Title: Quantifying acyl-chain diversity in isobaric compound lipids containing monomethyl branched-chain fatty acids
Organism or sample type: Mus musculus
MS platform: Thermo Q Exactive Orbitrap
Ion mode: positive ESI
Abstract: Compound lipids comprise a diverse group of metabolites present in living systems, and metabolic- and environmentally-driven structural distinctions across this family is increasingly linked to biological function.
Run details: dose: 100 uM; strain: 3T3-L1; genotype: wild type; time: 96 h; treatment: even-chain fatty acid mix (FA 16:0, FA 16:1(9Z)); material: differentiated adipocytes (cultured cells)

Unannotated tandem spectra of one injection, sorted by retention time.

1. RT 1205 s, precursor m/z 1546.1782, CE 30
#1 124.9995: 50
#2 184.0727: 999

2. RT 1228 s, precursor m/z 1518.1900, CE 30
#1 124.9995: 63
#2 184.0734: 999
#3 185.0771: 53

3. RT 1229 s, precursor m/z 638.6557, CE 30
#1 60.0807: 46
#2 102.1275: 999

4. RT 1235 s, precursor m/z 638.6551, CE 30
#1 60.0808: 42
#2 102.1275: 999

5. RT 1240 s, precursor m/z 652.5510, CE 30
#1 55.0636: 366
#2 88.1118: 999
#3 92.0108: 477
#4 102.1276: 450
#5 414.0614: 472
#6 509.4190: 479
#7 516.1401: 547

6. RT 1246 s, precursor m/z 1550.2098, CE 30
#1 124.9993: 40
#2 184.0730: 999
#3 762.6060: 31
#4 788.6177: 40

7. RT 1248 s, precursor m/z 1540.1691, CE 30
#1 124.9996: 35
#2 184.0732: 999
#3 185.0759: 53
#4 789.6139: 39

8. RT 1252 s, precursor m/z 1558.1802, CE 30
#1 124.9993: 50
#2 184.0730: 999
#3 185.0760: 51
#4 614.4282: 32
#5 1087.7875: 36
#6 1088.9919: 36

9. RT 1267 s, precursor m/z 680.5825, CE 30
#1 60.0811: 531
#2 88.1120: 999
#3 92.0099: 667
#4 104.0345: 565
#5 181.9664: 539
#6 221.9861: 532

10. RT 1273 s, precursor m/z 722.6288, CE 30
#1 71.0853: 55
#2 88.1120: 999

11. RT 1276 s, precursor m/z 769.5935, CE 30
#1 57.0698: 282
#2 74.0963: 429
#3 81.0694: 307
#4 92.0081: 365
#5 95.0852: 435
#6 104.9072: 269
#7 195.0995: 305
#8 301.2947: 327
#9 416.5082: 289
#10 769.5852: 999

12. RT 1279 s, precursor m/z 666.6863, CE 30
#1 60.0808: 38
#2 102.1275: 999

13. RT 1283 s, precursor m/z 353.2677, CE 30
#1 69.0697: 826
#2 81.0695: 776
#3 83.0858: 828
#4 93.0694: 459
#5 95.0852: 999
#6 97.1009: 582
#7 109.1015: 603
#8 121.1014: 943
#9 233.1268: 491
#10 353.2652: 962

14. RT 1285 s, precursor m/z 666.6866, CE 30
#1 60.0807: 45
#2 102.1274: 999

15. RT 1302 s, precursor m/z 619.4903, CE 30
#1 57.0700: 181
#2 88.1117: 365
#3 92.0061: 252
#4 92.0122: 329
#5 112.8478: 136
#6 122.1337: 168
#7 164.8265: 137
#8 341.2677: 242
#9 483.6683: 163
#10 619.4943: 999

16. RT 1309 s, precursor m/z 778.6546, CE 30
#1 67.0543: 562
#2 92.0065: 558
#3 92.0127: 688
#4 95.0855: 371
#5 121.1014: 422
#6 251.0817: 354
#7 311.2589: 547
#8 547.4699: 999
#9 558.8938: 465
#10 730.2877: 318

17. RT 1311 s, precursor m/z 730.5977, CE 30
#1 71.0490: 565
#2 81.0699: 589
#3 82.8671: 456
#4 92.0065: 923
#5 92.0127: 901
#6 119.0849: 445
#7 142.0155: 472
#8 405.1847: 471
#9 409.3303: 999
#10 474.0885: 509

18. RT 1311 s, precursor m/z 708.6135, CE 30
#1 60.0808: 450
#2 88.1118: 680
#3 92.0094: 999
#4 108.1405: 335
#5 127.0359: 283
#6 221.0693: 311
#7 293.2019: 307
#8 379.4252: 330

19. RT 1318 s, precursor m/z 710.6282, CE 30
#1 57.0700: 54
#2 74.0963: 999

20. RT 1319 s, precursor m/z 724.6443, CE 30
#1 71.0855: 49
#2 88.1120: 999

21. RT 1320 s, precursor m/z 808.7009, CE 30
#1 57.0700: 384
#2 60.0809: 750
#3 67.0541: 475
#4 69.0697: 388
#5 81.0701: 633
#6 92.0088: 999
#7 95.0852: 705
#8 102.1271: 441
#9 521.4585: 764
#10 563.4651: 385

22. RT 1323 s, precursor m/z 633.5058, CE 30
#1 57.0702: 129
#2 71.0855: 146
#3 85.1010: 126
#4 92.0113: 253
#5 95.0855: 174
#6 265.2714: 106
#7 355.2849: 259
#8 377.2682: 162
#9 551.5019: 124
#10 633.5002: 999

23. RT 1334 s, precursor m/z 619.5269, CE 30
#1 92.0103: 287
#2 292.9263: 95
#3 294.9341: 96
#4 383.1389: 97
#5 619.5201: 999

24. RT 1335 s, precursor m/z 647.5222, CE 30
#1 57.0700: 343
#2 81.0695: 194
#3 92.0077: 275
#4 92.0137: 200
#5 369.3010: 144
#6 383.3133: 236
#7 537.4833: 198
#8 559.4675: 151
#9 598.2099: 166
#10 647.5274: 999

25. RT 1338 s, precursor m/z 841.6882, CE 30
#1 83.0849: 190
#2 92.0073: 195
#3 92.0120: 168
#4 95.0848: 232
#5 97.1009: 164
#6 184.0728: 190
#7 304.3481: 178
#8 569.4619: 165
#9 587.4566: 331
#10 841.6910: 999

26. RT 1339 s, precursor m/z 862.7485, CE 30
#1 81.0698: 679
#2 95.0854: 950
#3 109.1008: 585
#4 121.1006: 477
#5 135.1160: 585
#6 355.4380: 441
#7 547.4692: 519
#8 573.4839: 732
#9 575.5020: 999
#10 782.5196: 439

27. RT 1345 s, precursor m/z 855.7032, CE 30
#1 81.0690: 494
#2 83.0851: 358
#3 88.1121: 475
#4 92.0072: 403
#5 127.8429: 366
#6 131.0781: 356
#7 184.0735: 591
#8 186.0495: 354
#9 658.5420: 446
#10 855.6971: 999

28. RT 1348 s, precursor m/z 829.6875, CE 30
#1 69.0697: 186
#2 81.0697: 263
#3 92.0099: 503
#4 95.0855: 185
#5 184.0737: 336
#6 575.4581: 221
#7 587.4630: 307
#8 695.9302: 182
#9 696.4774: 226
#10 829.6838: 999

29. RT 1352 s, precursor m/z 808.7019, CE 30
#1 67.0541: 538
#2 81.0695: 848
#3 95.0852: 999
#4 97.1012: 877
#5 109.1012: 726
#6 121.1010: 401
#7 199.8390: 397
#8 535.4335: 645
#9 536.4625: 481
#10 549.4848: 587

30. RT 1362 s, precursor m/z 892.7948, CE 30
#1 74.0963: 999
#2 81.0695: 373
#3 88.1121: 475
#4 92.0114: 418
#5 96.0912: 412
#6 541.1774: 392

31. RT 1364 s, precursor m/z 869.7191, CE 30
#1 69.0697: 109
#2 92.0090: 372
#3 95.0853: 144
#4 109.1019: 107
#5 121.1009: 131
#6 135.1163: 163
#7 321.2394: 178
#8 412.4756: 112
#9 615.4905: 363
#10 869.7121: 999

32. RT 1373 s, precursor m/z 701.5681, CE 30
#1 57.0700: 336
#2 64.9914: 111
#3 81.0696: 177
#4 85.1013: 164
#5 85.8712: 114
#6 92.0077: 303
#7 95.0859: 147
#8 428.3059: 124
#9 664.7130: 153
#10 701.5620: 999

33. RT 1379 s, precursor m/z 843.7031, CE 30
#1 69.0697: 164
#2 81.0696: 130
#3 92.0120: 398
#4 95.0848: 133
#5 114.9796: 130
#6 126.8956: 127
#7 184.0745: 188
#8 350.1065: 160
#9 587.4583: 314
#10 843.7015: 999

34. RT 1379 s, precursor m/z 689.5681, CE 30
#1 57.0698: 448
#2 71.0852: 147
#3 127.1109: 218
#4 299.0236: 176
#5 319.8505: 195
#6 456.3059: 199
#7 536.0915: 174
#8 612.2457: 178
#9 689.5624: 999

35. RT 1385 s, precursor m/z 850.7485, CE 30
#1 67.0541: 562
#2 69.0697: 807
#3 81.0696: 991
#4 83.0854: 844
#5 92.0127: 714
#6 95.0852: 999
#7 97.1006: 659
#8 109.1009: 624
#9 577.4854: 513
#10 591.5139: 509

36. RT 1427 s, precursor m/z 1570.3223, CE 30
#1 533.4582: 152
#2 555.4406: 170
#3 556.4411: 140
#4 783.6425: 868
#5 784.6446: 710
#6 809.6581: 945
#7 810.6570: 999
#8 973.2592: 139
#9 1077.5314: 128
#10 1084.7444: 165

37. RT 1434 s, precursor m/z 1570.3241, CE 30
#1 207.4953: 177
#2 339.9429: 219
#3 467.7214: 250
#4 483.9255: 270
#5 783.6456: 656
#6 784.6522: 578
#7 809.6651: 893
#8 810.6625: 999
#9 1024.0828: 322
#10 1314.5300: 304

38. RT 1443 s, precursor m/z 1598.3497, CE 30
#1 543.4363: 139
#2 544.4452: 116
#3 547.4702: 143
#4 569.4547: 341
#5 570.4555: 188
#6 797.6597: 602
#7 798.6648: 596
#8 823.6791: 898
#9 824.6767: 999
#10 1285.3768: 108

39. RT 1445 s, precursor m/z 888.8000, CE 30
#1 88.1120: 999

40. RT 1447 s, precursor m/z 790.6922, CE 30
#1 71.0854: 857
#2 81.0697: 863
#3 85.1008: 542
#4 92.0106: 974
#5 95.0855: 999
#6 109.1012: 618
#7 519.4387: 777
#8 523.4695: 841
#9 547.4752: 749
#10 577.5128: 674

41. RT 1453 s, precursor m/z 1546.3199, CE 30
#1 201.2611: 108
#2 318.3971: 110
#3 328.7478: 120
#4 481.9783: 100
#5 521.4571: 205
#6 696.1312: 120
#7 771.6468: 700
#8 797.6607: 999
#9 823.6664: 232
#10 958.4242: 112

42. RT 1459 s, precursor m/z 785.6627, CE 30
#1 83.8846: 343
#2 92.0105: 417
#3 246.0060: 379
#4 247.7972: 395
#5 785.6545: 999

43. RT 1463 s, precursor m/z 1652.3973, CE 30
#1 547.4722: 62
#2 561.4872: 74
#3 569.4537: 67
#4 583.4620: 159
#5 584.4655: 88
#6 837.6923: 999
#7 838.6954: 928
#8 963.3089: 61
#9 1040.0972: 59
#10 1177.4775: 65

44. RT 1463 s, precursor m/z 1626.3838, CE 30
#1 557.4562: 169
#2 561.4871: 123
#3 569.4558: 166
#4 570.4575: 133
#5 583.4716: 266
#6 811.6790: 759
#7 812.6809: 701
#8 837.6931: 999
#9 838.6904: 889
#10 1604.6885: 110

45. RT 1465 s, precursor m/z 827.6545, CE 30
#1 92.0095: 999
#2 156.8555: 726
#3 182.0967: 678
#4 748.3015: 741

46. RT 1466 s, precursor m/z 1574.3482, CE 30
#1 422.1360: 133
#2 557.4462: 128
#3 673.9341: 168
#4 744.4910: 131
#5 785.6620: 460
#6 786.6600: 501
#7 811.6789: 999
#8 812.6775: 910
#9 952.2489: 160
#10 1069.1125: 140

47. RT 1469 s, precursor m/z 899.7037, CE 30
#1 95.0856: 361
#2 270.7669: 252
#3 323.7382: 269
#4 446.8701: 270
#5 473.2467: 275
#6 571.4644: 438
#7 643.4673: 427
#8 645.4761: 600
#9 728.1573: 332
#10 899.7093: 999

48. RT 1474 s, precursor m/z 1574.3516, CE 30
#1 286.1575: 65
#2 357.4421: 77
#3 557.4620: 95
#4 658.6549: 77
#5 785.6625: 619
#6 811.6790: 999
#7 837.6943: 151
#8 867.5950: 93
#9 1396.2531: 93
#10 1569.6013: 97

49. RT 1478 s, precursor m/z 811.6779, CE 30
#1 74.0962: 232
#2 81.0697: 157
#3 83.0852: 147
#4 92.0107: 142
#5 95.0852: 168
#6 535.4683: 174
#7 555.4401: 138
#8 557.4511: 245
#9 569.4449: 118
#10 811.6737: 999

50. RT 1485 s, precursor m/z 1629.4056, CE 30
#1 547.4708: 39
#2 549.4908: 124
#3 550.4941: 40
#4 569.4548: 89
#5 571.4711: 114
#6 572.4766: 63
#7 825.6920: 999
#8 826.6934: 850
#9 826.8367: 52
#10 852.7238: 41

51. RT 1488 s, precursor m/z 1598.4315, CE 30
#1 135.1164: 77
#2 237.2198: 133
#3 521.4551: 251
#4 522.4655: 105
#5 523.4724: 220
#6 524.4720: 72
#7 547.4702: 338
#8 548.4792: 175
#9 549.4888: 999
#10 550.4924: 501

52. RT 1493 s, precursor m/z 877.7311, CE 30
#1 74.0963: 999
#2 75.0995: 69

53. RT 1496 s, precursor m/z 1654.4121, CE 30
#1 315.9320: 116
#2 340.3440: 110
#3 398.2374: 106
#4 597.4824: 187
#5 825.6946: 791
#6 826.6982: 325
#7 851.7121: 999
#8 852.7117: 845
#9 878.7281: 169
#10 942.4997: 152

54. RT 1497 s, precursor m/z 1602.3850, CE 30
#1 243.7054: 215
#2 552.4228: 223
#3 660.0258: 268
#4 799.6763: 850
#5 800.6752: 776
#6 825.6890: 998
#7 826.6953: 999
#8 851.7048: 401
#9 1106.9323: 237
#10 1201.0856: 254

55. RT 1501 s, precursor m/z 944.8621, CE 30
#1 88.1120: 41
#2 102.1274: 999

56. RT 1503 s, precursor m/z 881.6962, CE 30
#1 69.0698: 423
#2 88.1120: 999
#3 92.0085: 968
#4 120.9354: 437
#5 203.1440: 459
#6 425.3004: 480
#7 470.9999: 429
#8 481.5652: 449
#9 550.5920: 529
#10 746.2436: 503

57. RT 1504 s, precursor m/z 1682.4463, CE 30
#1 583.4728: 156
#2 597.4816: 164
#3 611.4987: 109
#4 612.5102: 107
#5 692.8572: 88
#6 839.7053: 759
#7 840.7125: 412
#8 865.7169: 999
#9 866.7275: 997
#10 1624.4635: 89

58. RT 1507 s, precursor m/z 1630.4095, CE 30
#1 535.4730: 49
#2 549.4858: 58
#3 557.4520: 45
#4 571.4698: 70
#5 583.4662: 62
#6 585.4838: 44
#7 813.6884: 610
#8 839.7077: 999
#9 922.0407: 41
#10 1297.4563: 44

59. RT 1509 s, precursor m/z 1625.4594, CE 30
#1 535.4730: 732
#2 536.4749: 437
#3 537.4833: 304
#4 549.4854: 999
#5 550.4945: 378
#6 561.4858: 406
#7 562.4884: 261
#8 563.5004: 982
#9 564.5029: 447
#10 575.5085: 190

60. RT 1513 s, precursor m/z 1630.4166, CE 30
#1 535.4668: 51
#2 557.4519: 44
#3 585.4841: 83
#4 813.6887: 594
#5 839.7064: 999
#6 863.4168: 54
#7 869.6080: 49
#8 893.6870: 52
#9 1057.6647: 59
#10 1501.6221: 51

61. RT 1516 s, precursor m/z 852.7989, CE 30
#1 60.0807: 49
#2 88.1117: 999

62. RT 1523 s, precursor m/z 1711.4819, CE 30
#1 576.5056: 165
#2 597.4883: 201
#3 598.4926: 195
#4 853.7222: 515
#5 854.7253: 923
#6 855.7341: 370
#7 879.7419: 817
#8 880.7441: 999
#9 881.7493: 467
#10 930.6133: 159

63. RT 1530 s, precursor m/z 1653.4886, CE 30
#1 135.1163: 110
#2 239.2362: 80
#3 549.4851: 999
#4 550.4893: 552
#5 551.4984: 228
#6 552.5107: 141
#7 575.5021: 400
#8 576.5029: 244
#9 577.5173: 442
#10 578.5182: 228

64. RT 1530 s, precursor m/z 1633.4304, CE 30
#1 549.4874: 70
#2 550.4902: 91
#3 551.5012: 59
#4 571.4694: 172
#5 572.4708: 88
#6 573.4811: 66
#7 827.7112: 999
#8 827.8534: 62
#9 828.7078: 947
#10 907.8715: 46

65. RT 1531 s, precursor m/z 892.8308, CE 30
#1 88.1117: 999

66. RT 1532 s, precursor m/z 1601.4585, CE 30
#1 239.2346: 103
#2 523.4694: 627
#3 524.4753: 348
#4 537.4879: 140
#5 549.4866: 999
#6 550.4904: 547
#7 551.5021: 638
#8 552.5034: 418
#9 780.8526: 111
#10 824.3194: 113

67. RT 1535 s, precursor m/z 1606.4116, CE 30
#1 262.4686: 73
#2 545.4581: 84
#3 551.5024: 105
#4 573.4843: 121
#5 801.6857: 528
#6 802.6963: 503
#7 827.7143: 921
#8 828.7103: 999
#9 833.4484: 84
#10 915.2772: 84

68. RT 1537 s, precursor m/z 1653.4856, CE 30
#1 549.4865: 999
#2 550.4916: 543
#3 551.5008: 449
#4 552.4980: 302
#5 575.4956: 330
#6 577.5228: 421
#7 578.5181: 320
#8 599.0754: 295
#9 1297.0006: 311
#10 1345.3054: 310

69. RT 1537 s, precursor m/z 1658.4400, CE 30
#1 285.6707: 100
#2 350.8651: 93
#3 445.7773: 121
#4 549.4801: 193
#5 569.7324: 116
#6 571.4712: 181
#7 827.7119: 660
#8 828.7077: 451
#9 853.7188: 911
#10 854.7343: 999

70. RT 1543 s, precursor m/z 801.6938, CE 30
#1 57.0700: 411
#2 81.0693: 342
#3 128.1102: 330
#4 354.3121: 341
#5 371.4391: 338
#6 523.4702: 401
#7 551.5022: 361
#8 608.5641: 342
#9 656.0013: 328
#10 801.6847: 999

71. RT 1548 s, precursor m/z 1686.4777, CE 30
#1 271.7469: 45
#2 273.4611: 52
#3 515.5953: 54
#4 577.5176: 68
#5 585.4843: 134
#6 611.4984: 74
#7 841.7272: 535
#8 867.7369: 999
#9 1074.3455: 64
#10 1654.6862: 65

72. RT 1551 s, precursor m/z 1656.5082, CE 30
#1 123.1158: 85
#2 537.4839: 299
#3 538.4929: 161
#4 549.4907: 164
#5 551.5029: 213
#6 552.5082: 90
#7 563.5022: 999
#8 564.5038: 413
#9 577.5149: 368
#10 578.5211: 169

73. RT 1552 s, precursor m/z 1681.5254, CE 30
#1 355.4509: 124
#2 401.4403: 133
#3 563.5021: 999
#4 564.5129: 389
#5 577.5189: 483
#6 578.5209: 176
#7 589.5167: 283
#8 591.5371: 316
#9 594.8256: 166
#10 853.4000: 139

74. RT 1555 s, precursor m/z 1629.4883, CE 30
#1 123.1162: 82
#2 239.2375: 79
#3 537.4868: 999
#4 549.4910: 272
#5 551.5007: 613
#6 563.5005: 672
#7 565.5206: 201
#8 577.5185: 190
#9 767.0902: 86
#10 1084.8474: 101

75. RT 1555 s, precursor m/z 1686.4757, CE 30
#1 483.7114: 88
#2 560.1071: 87
#3 585.4813: 111
#4 627.0202: 91
#5 721.5881: 90
#6 841.7181: 647
#7 867.7416: 999
#8 886.1394: 94
#9 1304.5997: 124
#10 1365.7428: 105

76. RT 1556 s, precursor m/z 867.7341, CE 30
#1 74.0963: 999
#2 75.0995: 57
#3 867.7360: 75

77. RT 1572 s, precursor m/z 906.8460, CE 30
#1 74.0963: 999

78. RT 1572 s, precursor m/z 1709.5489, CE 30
#1 239.2345: 75
#2 265.2527: 93
#3 551.5018: 282
#4 552.5096: 136
#5 575.5032: 95
#6 577.5150: 999
#7 578.5190: 476
#8 603.5293: 289
#9 604.5374: 133
#10 605.5488: 96

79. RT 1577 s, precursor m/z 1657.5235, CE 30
#1 123.1163: 42
#2 239.2358: 113
#3 549.4908: 110
#4 551.4996: 999
#5 552.5070: 525
#6 577.5144: 576
#7 578.5159: 243
#8 579.5361: 86
#9 1349.6853: 35
#10 1383.2429: 39

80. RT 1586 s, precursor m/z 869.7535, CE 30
#1 81.0697: 202
#2 83.0855: 155
#3 92.0115: 177
#4 95.0853: 194
#5 565.5183: 182
#6 577.5182: 184
#7 587.4908: 160
#8 599.5006: 187
#9 613.5170: 247
#10 869.7469: 999

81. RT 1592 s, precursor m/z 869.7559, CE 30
#1 71.0855: 195
#2 81.0700: 163
#3 83.0852: 176
#4 85.1010: 249
#5 92.0118: 189
#6 95.0856: 291
#7 591.5281: 178
#8 599.4967: 229
#9 613.5120: 309
#10 869.7476: 999

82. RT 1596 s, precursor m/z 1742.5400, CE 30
#1 156.1982: 76
#2 248.9136: 111
#3 293.8458: 106
#4 355.9281: 121
#5 438.6475: 113
#6 613.5165: 180
#7 869.7547: 646
#8 870.7629: 497
#9 895.7766: 999
#10 896.7719: 865

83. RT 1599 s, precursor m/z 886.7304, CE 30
#1 69.0697: 919
#2 71.0852: 979
#3 83.0851: 561
#4 85.1010: 999
#5 97.1008: 645
#6 174.0797: 619
#7 276.7762: 545
#8 423.0121: 526
#9 471.2026: 519
#10 566.6998: 545

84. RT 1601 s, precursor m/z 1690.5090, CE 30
#1 483.2896: 82
#2 587.5035: 97
#3 673.8871: 72
#4 843.7385: 641
#5 844.7390: 399
#6 869.5861: 107
#7 869.7540: 999
#8 870.7632: 818
#9 1326.2682: 94
#10 1332.0203: 91

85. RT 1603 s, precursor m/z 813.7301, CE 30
#1 57.0336: 84
#2 57.0700: 137
#3 69.0695: 96
#4 71.0854: 184
#5 85.1012: 113
#6 184.0727: 151
#7 248.1824: 78
#8 478.3712: 84
#9 653.7107: 77
#10 813.7283: 999

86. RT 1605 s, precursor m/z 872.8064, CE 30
#1 71.0854: 999
#2 73.0789: 288
#3 85.1008: 853
#4 92.0090: 764
#5 95.0847: 382
#6 121.1009: 452

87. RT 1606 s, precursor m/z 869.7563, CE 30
#1 71.0854: 282
#2 81.0695: 162
#3 83.0854: 210
#4 85.1010: 171
#5 92.0065: 205
#6 92.0126: 326
#7 95.0852: 313
#8 393.9799: 157
#9 599.4940: 220
#10 869.7498: 999

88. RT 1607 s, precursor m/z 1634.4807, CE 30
#1 128.7850: 84
#2 143.8672: 81
#3 196.5745: 103
#4 434.7763: 132
#5 588.5227: 155
#6 813.7299: 869
#7 814.7336: 999
#8 843.7495: 504
#9 844.7495: 504

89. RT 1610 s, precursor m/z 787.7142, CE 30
#1 57.0700: 215
#2 71.0855: 162
#3 85.1009: 149
#4 184.0736: 122
#5 214.2592: 86
#6 429.7973: 87
#7 444.6907: 89
#8 708.9958: 90
#9 787.7105: 999

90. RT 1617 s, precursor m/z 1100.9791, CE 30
#1 81.0698: 787
#2 95.0856: 863
#3 108.8777: 471
#4 121.1010: 468
#5 159.9729: 478
#6 538.3580: 522
#7 547.4742: 865
#8 573.4849: 859
#9 575.5023: 999
#10 640.2076: 584

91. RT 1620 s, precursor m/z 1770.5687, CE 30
#1 627.5354: 185
#2 883.7745: 698
#3 884.7753: 370
#4 908.9345: 186
#5 909.7822: 980
#6 910.7947: 999
#7 1359.2755: 208
#8 1591.6169: 219
#9 1715.8279: 207
#10 1756.1516: 211

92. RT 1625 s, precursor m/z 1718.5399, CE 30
#1 299.8344: 85
#2 391.5723: 81
#3 601.5176: 170
#4 602.5212: 100
#5 857.7507: 661
#6 858.7563: 454
#7 883.7722: 999
#8 884.7753: 799
#9 1140.9497: 93
#10 1500.8822: 111

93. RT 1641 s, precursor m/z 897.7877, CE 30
#1 64.0891: 190
#2 71.0852: 242
#3 92.0118: 580
#4 95.0855: 326
#5 97.8663: 199
#6 138.1535: 206
#7 605.5563: 232
#8 618.2355: 281
#9 627.6179: 252
#10 897.7795: 999

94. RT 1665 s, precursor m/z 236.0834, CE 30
#1 55.3619: 53
#2 56.5419: 50
#3 66.1408: 49
#4 66.7041: 50
#5 69.9671: 69
#6 108.5848: 70
#7 125.0704: 78
#8 177.5932: 70
#9 198.6957: 61
#10 236.0830: 999

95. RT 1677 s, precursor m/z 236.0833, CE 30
#1 57.2576: 60
#2 92.0062: 90
#3 92.0126: 186
#4 147.7173: 80
#5 236.0830: 999

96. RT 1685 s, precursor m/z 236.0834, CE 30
#1 92.0098: 131
#2 98.0088: 48
#3 113.9269: 53
#4 236.0826: 999

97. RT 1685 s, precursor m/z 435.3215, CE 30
#1 92.0085: 999
#2 122.1216: 677
#3 258.7780: 732
#4 293.0459: 914

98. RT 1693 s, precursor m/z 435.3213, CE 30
#1 55.0292: 823
#2 105.0729: 922
#3 269.1096: 999
#4 333.6676: 997

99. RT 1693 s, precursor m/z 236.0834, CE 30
#1 135.9327: 48
#2 148.1288: 49
#3 169.8831: 51
#4 236.0826: 999

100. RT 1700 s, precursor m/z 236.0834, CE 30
#1 63.5841: 45
#2 92.0085: 108
#3 165.8228: 59
#4 236.0829: 999
